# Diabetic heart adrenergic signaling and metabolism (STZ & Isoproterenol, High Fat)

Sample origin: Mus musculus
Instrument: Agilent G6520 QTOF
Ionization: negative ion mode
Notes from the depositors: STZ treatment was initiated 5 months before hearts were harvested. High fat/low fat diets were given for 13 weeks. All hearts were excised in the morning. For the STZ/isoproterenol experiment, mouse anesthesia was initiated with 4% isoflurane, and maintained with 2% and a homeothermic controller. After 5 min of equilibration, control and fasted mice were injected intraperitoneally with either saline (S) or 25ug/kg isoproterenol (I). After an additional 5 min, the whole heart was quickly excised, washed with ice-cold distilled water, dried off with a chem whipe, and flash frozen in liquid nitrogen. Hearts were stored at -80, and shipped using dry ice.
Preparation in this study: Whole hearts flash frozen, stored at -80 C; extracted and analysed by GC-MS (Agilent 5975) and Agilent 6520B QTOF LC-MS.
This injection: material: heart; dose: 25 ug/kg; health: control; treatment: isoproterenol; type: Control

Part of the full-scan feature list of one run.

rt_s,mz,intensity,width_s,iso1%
430,407.141,1.2e3,99,-
430,769.515,9.9e2,23,-
431,769.503,9.8e2,17,-
431,277.205,9.7e2,48,-
431,292.064,8.8e2,10,-
432,309.208,1.9e3,66,-
432,620.575,1.5e3,120,-
434,160.094,7.9e2,17,-
435,854.519,2.2e3,48,55
435,173.086,1.5e3,6,-
435,680.594,9.7e2,33,-
436,756.524,2.5e3,78,-
436,679.225,1.5e3,24,28
437,356.204,2.1e3,19,-
437,139.976,1.8e3,44,-
437,120.031,1.2e3,110,-
437,727.502,7.9e2,24,-
438,880.537,1.7e3,38,-
438,392.181,9.9e2,13,-
439,677.224,2.4e3,27,45
439,186.105,1.2e3,11,-
439,876.566,8.5e2,6,-
440,829.520,1.1e3,62,-
440,247.035,1.0e3,9,-
441,824.540,1.8e3,33,-
441,641.248,1.2e3,30,-
441,601.210,8.0e2,8,-
442,723.470,1.4e3,97,-
442,657.252,1.2e3,16,-
442,856.516,1.2e3,69,-
444,183.006,2.0e3,16,-
444,782.536,1.0e3,75,-
445,724.475,9.8e2,75,-
446,329.233,1.4e3,42,-
446,479.157,1.1e3,38,-
447,769.515,1.2e3,10,-
447,208.060,9.8e2,74,-
448,184.001,2.0e3,14,-
448,806.510,1.1e3,14,-
449,880.521,1.5e3,7,-
